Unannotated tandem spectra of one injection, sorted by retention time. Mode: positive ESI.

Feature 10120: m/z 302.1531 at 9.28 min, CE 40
216.0867; 999

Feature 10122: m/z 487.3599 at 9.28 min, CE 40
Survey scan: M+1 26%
90.9773; 15 / 136.9311; 24 / 154.9418; 23 / 172.9527; 13 / 192.9581; 6 / 210.9681; 18 / 218.1025; 15 / 228.9784; 11 / 288.9211; 5 / 305.1547; 11 / 319.1944; 9 / 337.2053; 9 / 350.8920; 7 / 455.1877; 22 / 473.1977; 49 / 487.3605; 999

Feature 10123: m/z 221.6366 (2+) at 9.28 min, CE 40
55.0549; 75 / 58.0658; 257 / 67.0548; 403 / 69.0705; 101 / 79.0547; 97 / 81.0703; 830 / 90.9771; 190 / 93.0702; 114 / 95.0858; 999 / 96.0892; 68 / 107.0857; 79 / 109.1014; 551 / 121.1012; 176 / 123.1169; 234 / 133.1011; 84 / 137.1326; 88 / 147.1165; 80 / 203.1794; 157

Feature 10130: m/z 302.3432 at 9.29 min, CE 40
216.0693; 999

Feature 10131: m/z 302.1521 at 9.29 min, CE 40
213.4177; 999 / 213.4436; 521

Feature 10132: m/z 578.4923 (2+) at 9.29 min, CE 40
159.6089; 491 / 160.1105; 59 / 168.6142; 587 / 169.1158; 72 / 175.6220; 62 / 299.2369; 999 / 299.7388; 256 / 438.8651; 231 / 439.3670; 105

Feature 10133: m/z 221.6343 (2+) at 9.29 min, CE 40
58.0659; 256 / 67.0549; 422 / 69.0705; 100 / 79.0548; 87 / 81.0704; 839 / 83.0860; 78 / 90.9771; 204 / 93.0704; 121 / 95.0859; 999 / 107.0859; 99 / 109.1015; 582 / 121.1012; 184 / 123.1170; 251 / 135.1167; 71 / 137.1326; 99 / 147.1171; 84 / 203.1797; 176 / 215.2805; 80

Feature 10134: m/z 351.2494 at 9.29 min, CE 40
56.9656; 200 / 71.9525; 48 / 110.9756; 53 / 319.1923; 999 / 320.1970; 130 / 323.2442; 46 / 337.2017; 716 / 338.2071; 97 / 351.2522; 608

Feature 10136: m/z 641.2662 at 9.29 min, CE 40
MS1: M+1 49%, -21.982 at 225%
124.9375; 82 / 286.9902; 628 / 300.9675; 52 / 461.2036; 999 / 462.2068; 61 / 641.2658; 338

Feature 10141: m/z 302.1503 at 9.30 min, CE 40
218.1031; 999

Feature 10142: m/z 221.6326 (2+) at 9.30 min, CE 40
58.0659; 232 / 67.0549; 420 / 69.0706; 93 / 79.0549; 102 / 81.0705; 847 / 83.0862; 69 / 90.9771; 209 / 93.0704; 111 / 95.0860; 999 / 107.0859; 93 / 109.1015; 567 / 121.1014; 187 / 123.1171; 229 / 133.1012; 78 / 135.1168; 68 / 137.1325; 101 / 147.1171; 80 / 203.1796; 165

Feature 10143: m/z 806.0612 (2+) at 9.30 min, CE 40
146.9817; 999 / 147.9853; 48 / 300.9579; 66 / 600.5059; 66 / 601.5189; 56 / 621.4807; 61 / 622.4888; 377 / 623.4988; 309 / 745.4761; 47 / 746.4811; 754 / 747.4910; 703

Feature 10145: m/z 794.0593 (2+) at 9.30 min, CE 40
176.9926; 209 / 195.0030; 999 / 198.9745; 881 / 300.9435; 213 / 300.9870; 158 / 337.2740; 249 / 439.2220; 174 / 457.2307; 430 / 484.3240; 520 / 502.3293; 357 / 621.4829; 142

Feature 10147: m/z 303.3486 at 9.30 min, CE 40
300.9536; 999 / 300.9947; 255

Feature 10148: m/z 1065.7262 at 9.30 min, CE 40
300.9549; 999 / 301.0064; 252 / 337.1424; 232 / 447.1463; 261 / 486.2486; 218 / 711.2179; 323 / 927.9174; 258 / 1022.1957; 256

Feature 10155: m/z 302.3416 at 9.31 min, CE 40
213.6347; 999

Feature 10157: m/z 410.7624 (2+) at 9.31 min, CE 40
67.0549; 70 / 69.0706; 115 / 71.0736; 70 / 81.0705; 96 / 83.0861; 318 / 86.0970; 420 / 97.0653; 155 / 109.0652; 152 / 125.0000; 143 / 163.0155; 161 / 184.0736; 65 / 319.1944; 999 / 320.1983; 148 / 337.2050; 652 / 338.2086; 109 / 351.2207; 96 / 502.3292; 699 / 503.3327; 167

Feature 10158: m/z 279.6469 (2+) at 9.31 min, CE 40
55.0550; 265 / 67.0549; 281 / 69.0706; 459 / 81.0705; 492 / 83.0861; 391 / 93.0703; 135 / 95.0860; 566 / 97.1016; 284 / 109.1016; 412 / 114.0915; 131 / 121.1014; 160 / 123.1171; 198 / 133.1012; 148 / 135.1171; 145 / 147.1170; 138 / 165.1639; 145 / 245.2265; 593 / 263.2371; 999

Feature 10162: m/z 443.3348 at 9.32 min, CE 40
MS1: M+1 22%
67.0549; 7 / 81.0705; 11 / 95.0860; 8 / 97.0652; 14 / 109.0652; 15 / 109.1011; 6 / 119.0854; 6 / 124.9998; 6 / 163.0150; 9 / 214.1282; 9 / 214.1505; 15 / 214.2156; 9 / 261.1303; 9 / 300.9747; 6 / 323.1875; 10 / 341.1983; 7 / 425.3425; 7 / 443.3342; 999

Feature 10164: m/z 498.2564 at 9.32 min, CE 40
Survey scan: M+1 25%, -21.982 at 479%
62.9825; 73 / 86.0970; 51 / 124.9377; 318 / 125.0001; 43 / 167.9798; 396 / 184.0735; 195 / 185.0770; 84 / 185.9905; 54 / 186.0779; 62 / 226.9520; 47 / 437.2039; 999 / 438.2071; 57 / 498.2565; 936

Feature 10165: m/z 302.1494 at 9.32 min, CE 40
218.1048; 999

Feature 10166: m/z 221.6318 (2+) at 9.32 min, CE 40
58.0659; 222 / 67.0549; 431 / 69.0705; 101 / 79.0549; 99 / 81.0704; 879 / 83.0861; 83 / 90.9771; 183 / 93.0704; 128 / 95.0859; 999 / 107.0859; 106 / 109.1015; 558 / 121.1014; 189 / 123.1170; 240 / 133.1013; 81 / 135.1170; 70 / 137.1325; 95 / 147.1169; 84 / 203.1796; 163

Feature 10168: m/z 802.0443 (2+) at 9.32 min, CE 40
124.9999; 325 / 163.0156; 309 / 184.0735; 345 / 300.9695; 161 / 319.1948; 274 / 337.2044; 246 / 502.3309; 999 / 503.3353; 293 / 520.2997; 174 / 521.2996; 483 / 522.3099; 258 / 523.3150; 237 / 599.4990; 181 / 661.4238; 186 / 662.4262; 167 / 802.0371; 430 / 1100.7582; 270 / 1101.7556; 205

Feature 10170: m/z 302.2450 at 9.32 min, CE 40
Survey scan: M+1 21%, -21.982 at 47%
300.9458; 9 / 300.9885; 5 / 302.1658; 5 / 302.2453; 999 / 302.3274; 7

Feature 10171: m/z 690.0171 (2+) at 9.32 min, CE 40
124.9997; 123 / 163.0158; 126 / 198.9748; 200 / 213.8217; 200 / 213.8430; 250 / 300.9778; 113 / 319.1946; 963 / 320.1984; 135 / 337.2051; 815 / 338.2090; 122 / 410.7621; 355 / 411.2643; 164 / 461.2034; 167 / 462.2054; 129 / 502.3289; 999 / 503.3344; 173 / 553.2503; 187 / 554.2549; 189

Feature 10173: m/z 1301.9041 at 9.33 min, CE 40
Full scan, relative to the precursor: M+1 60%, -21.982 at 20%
98.9846; 43 / 104.1073; 142 / 124.9999; 207 / 184.0732; 999 / 520.3397; 198 / 782.5686; 274 / 1301.9017; 89

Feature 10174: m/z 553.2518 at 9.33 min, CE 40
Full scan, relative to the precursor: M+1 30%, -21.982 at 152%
124.9376; 127 / 198.9743; 979 / 461.2037; 999 / 553.2510; 958

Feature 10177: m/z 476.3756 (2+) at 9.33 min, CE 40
95.0860; 43 / 120.9663; 141 / 131.0016; 52 / 176.9925; 43 / 195.0030; 140 / 313.2735; 371 / 336.7474; 177 / 337.2491; 58 / 353.2658; 49 / 415.2219; 307 / 433.2323; 999 / 434.2361; 102

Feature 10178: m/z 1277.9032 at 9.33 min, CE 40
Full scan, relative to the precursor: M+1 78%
98.9846; 42 / 125.0000; 209 / 184.0734; 999 / 496.3396; 104 / 782.5691; 194 / 1277.9021; 78

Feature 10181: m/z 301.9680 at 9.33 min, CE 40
300.9735; 15 / 302.2452; 999

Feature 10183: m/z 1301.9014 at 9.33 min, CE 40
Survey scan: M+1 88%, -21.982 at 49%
98.9846; 44 / 104.1074; 150 / 125.0000; 197 / 184.0733; 999 / 520.3399; 195 / 782.5689; 272 / 1301.9028; 91

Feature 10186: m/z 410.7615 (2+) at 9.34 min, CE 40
69.0705; 157 / 71.0737; 72 / 81.0705; 110 / 83.0861; 445 / 86.0969; 400 / 97.0652; 235 / 109.0651; 203 / 125.0000; 139 / 163.0155; 153 / 184.0736; 65 / 319.1944; 999 / 320.1981; 161 / 337.2049; 639 / 338.2086; 96 / 351.2204; 82 / 502.3291; 642 / 503.3326; 159 / 504.3423; 60

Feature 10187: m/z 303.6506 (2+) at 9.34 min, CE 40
62.5106; 231 / 216.0027; 255 / 216.0372; 999 / 216.0677; 249 / 300.9263; 243 / 300.9585; 872 / 300.9939; 285

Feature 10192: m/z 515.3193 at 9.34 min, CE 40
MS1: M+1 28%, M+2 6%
104.1071; 8 / 185.0432; 6 / 515.3187; 999

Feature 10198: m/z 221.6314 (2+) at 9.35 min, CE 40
55.0550; 69 / 58.0659; 169 / 67.0549; 405 / 69.0706; 104 / 79.0548; 84 / 81.0704; 801 / 83.0861; 72 / 90.9771; 150 / 93.0704; 111 / 95.0860; 999 / 107.0859; 88 / 109.1015; 576 / 121.1014; 154 / 123.1170; 236 / 135.1171; 61 / 137.1326; 97 / 147.1167; 74 / 203.1796; 154

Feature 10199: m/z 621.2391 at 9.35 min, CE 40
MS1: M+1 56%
124.9375; 77 / 198.9744; 775 / 300.9644; 162 / 461.2039; 795 / 553.2511; 999 / 553.3496; 40 / 554.2555; 54

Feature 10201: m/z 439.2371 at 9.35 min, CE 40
55.0549; 52 / 56.9655; 47 / 160.1105; 115 / 169.1157; 119 / 299.2366; 999 / 299.7383; 431 / 300.2394; 69 / 319.1940; 86 / 337.2045; 51

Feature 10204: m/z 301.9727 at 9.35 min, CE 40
216.0712; 999

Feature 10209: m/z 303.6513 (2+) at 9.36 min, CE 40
62.4325; 228 / 213.7423; 901 / 213.7687; 999 / 300.9456; 392

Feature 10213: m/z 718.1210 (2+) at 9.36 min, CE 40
109.1014; 48 / 159.6088; 83 / 168.6143; 95 / 299.2374; 174 / 299.7390; 69 / 438.8648; 65 / 575.5049; 88 / 576.5069; 999 / 577.5126; 391

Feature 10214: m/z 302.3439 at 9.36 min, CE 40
214.2221; 717 / 214.2481; 999

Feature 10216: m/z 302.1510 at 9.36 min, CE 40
300.9677; 15 / 302.2453; 999 / 302.3269; 7

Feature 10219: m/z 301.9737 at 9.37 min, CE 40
300.9758; 10 / 302.1654; 6 / 302.2454; 999

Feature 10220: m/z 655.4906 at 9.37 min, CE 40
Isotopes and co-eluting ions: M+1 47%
67.0545; 11 / 81.0705; 13 / 86.0970; 9 / 95.0860; 8 / 104.1070; 8 / 233.0410; 8 / 243.0685; 8 / 300.9491; 24 / 301.0023; 10 / 319.2239; 20 / 330.2594; 7 / 375.2498; 12 / 519.3262; 24 / 655.4907; 999

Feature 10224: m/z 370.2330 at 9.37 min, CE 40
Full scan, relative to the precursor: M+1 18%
90.9772; 779 / 300.9577; 114 / 302.2457; 999 / 303.2491; 81

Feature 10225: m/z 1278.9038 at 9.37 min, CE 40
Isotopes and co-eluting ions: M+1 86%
98.9845; 43 / 124.9999; 194 / 184.0732; 999 / 185.0769; 74 / 496.3393; 77 / 497.3428; 41 / 782.5687; 70 / 783.5718; 130 / 1278.9056; 82

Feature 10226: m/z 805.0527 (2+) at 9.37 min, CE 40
146.9818; 999 / 465.2362; 41 / 599.5015; 59 / 621.4854; 570 / 622.4879; 210 / 745.4776; 930 / 746.4811; 450

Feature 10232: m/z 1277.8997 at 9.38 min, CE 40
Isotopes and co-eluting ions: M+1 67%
125.0000; 191 / 184.0734; 999 / 496.3398; 114 / 782.5693; 209 / 1277.9032; 83

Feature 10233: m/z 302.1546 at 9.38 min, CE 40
214.1082; 999 / 214.1342; 362

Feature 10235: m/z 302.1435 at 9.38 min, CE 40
302.2450; 999 / 302.3275; 8

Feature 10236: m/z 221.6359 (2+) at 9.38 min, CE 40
55.0550; 69 / 58.0659; 208 / 67.0549; 409 / 69.0705; 91 / 79.0548; 85 / 81.0704; 803 / 83.0862; 74 / 90.9771; 184 / 93.0704; 95 / 95.0859; 999 / 107.0859; 86 / 109.1015; 557 / 121.1014; 159 / 123.1170; 245 / 133.1015; 71 / 137.1325; 97 / 147.1169; 83 / 203.1795; 158

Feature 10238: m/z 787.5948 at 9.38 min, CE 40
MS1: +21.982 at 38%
60.0815; 42 / 86.0969; 258 / 87.1002; 71 / 125.0000; 225 / 184.0734; 999 / 185.0769; 306 / 186.0779; 228 / 213.8799; 47 / 787.5974; 49

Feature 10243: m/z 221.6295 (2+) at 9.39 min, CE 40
58.0659; 228 / 67.0549; 403 / 69.0706; 104 / 79.0548; 86 / 81.0704; 802 / 83.0861; 72 / 90.9771; 204 / 93.0703; 107 / 95.0859; 999 / 107.0859; 91 / 109.1015; 535 / 121.1014; 161 / 123.1170; 249 / 133.1012; 79 / 135.1169; 67 / 137.1326; 86 / 147.1169; 77 / 203.1796; 139

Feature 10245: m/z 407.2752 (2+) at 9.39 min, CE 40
86.0969; 384 / 125.0000; 308 / 129.5244; 451 / 138.5296; 227 / 148.5320; 227 / 157.5375; 364 / 181.0262; 158 / 184.0735; 571 / 213.4144; 186 / 240.0996; 999 / 267.6471; 816 / 268.1485; 211 / 276.6523; 212 / 295.1945; 199 / 313.2049; 679 / 331.2151; 188 / 407.2761; 759 / 574.4504; 201

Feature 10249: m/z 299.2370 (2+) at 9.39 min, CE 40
55.0550; 63 / 56.9656; 37 / 69.0706; 36 / 140.5829; 28 / 159.6089; 661 / 160.1108; 94 / 168.6142; 642 / 169.1160; 96 / 175.6222; 90 / 177.6196; 42 / 240.1272; 28 / 299.2367; 999

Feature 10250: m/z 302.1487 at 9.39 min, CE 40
302.1623; 6 / 302.2454; 999 / 302.3083; 5 / 302.3240; 5

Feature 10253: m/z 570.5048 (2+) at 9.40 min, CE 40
151.6201; 84 / 160.6254; 311 / 164.9303; 77 / 169.6307; 146 / 184.0733; 174 / 213.4457; 147 / 291.2481; 865 / 291.7493; 290 / 300.2535; 512 / 300.7539; 162 / 320.2432; 314 / 371.2266; 80 / 430.8761; 999 / 431.3780; 467 / 439.8800; 164 / 440.3827; 93 / 502.2004; 178 / 570.5084; 260

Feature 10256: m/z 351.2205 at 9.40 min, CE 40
56.9656; 260 / 71.9525; 45 / 84.9602; 82 / 90.9771; 70 / 109.9916; 45 / 110.9759; 57 / 128.0017; 40 / 317.1990; 57 / 319.1911; 999 / 320.1962; 111 / 323.2441; 110 / 324.2207; 135 / 335.2087; 78 / 336.2224; 60 / 337.2101; 784 / 338.2071; 93

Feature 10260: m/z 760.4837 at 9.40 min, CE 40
86.0969; 208 / 125.0000; 179 / 184.0733; 999

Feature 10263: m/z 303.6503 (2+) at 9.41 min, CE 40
62.4810; 381 / 300.9103; 230 / 300.9757; 999

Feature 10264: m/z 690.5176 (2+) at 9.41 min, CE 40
124.9997; 122 / 163.0157; 127 / 198.9745; 306 / 300.9646; 190 / 319.1943; 938 / 320.1982; 200 / 337.2050; 834 / 338.2072; 113 / 339.2183; 107 / 410.7599; 261 / 411.2620; 103 / 411.3619; 105 / 411.7664; 101 / 462.2082; 260 / 502.3297; 999 / 503.3336; 327 / 504.3429; 135 / 554.2538; 426

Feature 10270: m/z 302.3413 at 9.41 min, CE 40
300.9655; 15 / 302.2454; 999

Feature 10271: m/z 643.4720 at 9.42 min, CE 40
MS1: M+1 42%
84.9602; 139 / 300.9666; 49 / 316.1943; 88 / 318.2104; 424 / 334.2045; 112 / 336.2209; 701 / 337.2250; 56 / 364.2158; 999 / 365.2199; 72

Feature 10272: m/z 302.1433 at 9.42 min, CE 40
215.3137; 999

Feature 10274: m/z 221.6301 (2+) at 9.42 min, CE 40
55.0549; 75 / 58.0658; 316 / 67.0549; 435 / 69.0705; 108 / 79.0548; 106 / 81.0704; 884 / 90.9771; 414 / 93.0703; 112 / 95.0859; 999 / 107.0859; 98 / 109.1014; 579 / 121.1013; 170 / 123.1170; 238 / 133.1011; 88 / 137.1324; 108 / 147.1167; 75 / 203.1795; 168 / 213.8166; 77

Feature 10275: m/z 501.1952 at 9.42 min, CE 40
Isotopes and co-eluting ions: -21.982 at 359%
62.9825; 235 / 86.0969; 35 / 90.9772; 51 / 119.0083; 25 / 124.9375; 57 / 148.9353; 37 / 164.9301; 612 / 198.9746; 307 / 220.9346; 25 / 220.9563; 232 / 238.9670; 58 / 300.9657; 59 / 303.2507; 37 / 461.2045; 202 / 501.1970; 999

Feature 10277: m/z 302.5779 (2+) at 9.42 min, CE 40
216.0367; 999 / 216.0736; 949 / 221.6529; 928

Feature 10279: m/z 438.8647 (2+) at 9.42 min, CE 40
159.6089; 484 / 160.1107; 81 / 168.6142; 552 / 169.1160; 80 / 175.6221; 73 / 299.2369; 999 / 299.7388; 328 / 319.1945; 417 / 337.2048; 271 / 393.2311; 171

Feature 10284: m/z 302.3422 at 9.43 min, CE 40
216.9368; 999

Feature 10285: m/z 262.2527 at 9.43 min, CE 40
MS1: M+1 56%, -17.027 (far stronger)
55.0550; 117 / 67.0548; 744 / 69.0705; 136 / 79.0548; 172 / 81.0703; 993 / 91.0547; 117 / 93.0703; 226 / 95.0858; 999 / 105.0702; 112 / 107.0858; 155 / 109.1013; 578 / 121.1013; 163 / 123.1169; 271 / 133.1012; 137 / 137.1324; 126 / 147.1168; 118 / 245.2264; 295 / 262.2529; 120

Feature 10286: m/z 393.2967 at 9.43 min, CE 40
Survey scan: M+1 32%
56.9655; 172 / 110.9756; 52 / 319.1940; 999 / 320.1978; 91 / 337.2045; 726 / 338.2083; 84 / 351.2203; 94 / 393.2970; 955

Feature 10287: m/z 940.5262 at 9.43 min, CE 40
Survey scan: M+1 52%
86.0971; 420 / 146.9821; 493 / 218.1071; 858 / 621.4773; 210 / 745.4770; 406 / 804.5544; 999

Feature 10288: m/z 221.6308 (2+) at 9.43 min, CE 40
55.0550; 84 / 58.0658; 401 / 67.0549; 376 / 69.0705; 107 / 79.0547; 82 / 81.0704; 805 / 83.0860; 77 / 90.9771; 496 / 93.0702; 114 / 95.0859; 999 / 107.0857; 80 / 109.1014; 570 / 121.1013; 155 / 123.1169; 245 / 133.1009; 80 / 137.1325; 97 / 147.1168; 77 / 203.1796; 154

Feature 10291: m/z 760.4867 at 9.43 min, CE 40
86.0969; 201 / 125.0000; 172 / 184.0733; 999

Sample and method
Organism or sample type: Triticum aestivum
Instrument: Thermo Q Exactive HF-X Orbitrap
This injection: strain: Zhoumai 22; material: grain; extract: 80% methanol; method: positive polarity, C18; sample source: wheat grains; chromatography: Reversed phase; Thermo Hypersil GOLD C18 (100 x 2.1mm, 1.9um)
Dataset: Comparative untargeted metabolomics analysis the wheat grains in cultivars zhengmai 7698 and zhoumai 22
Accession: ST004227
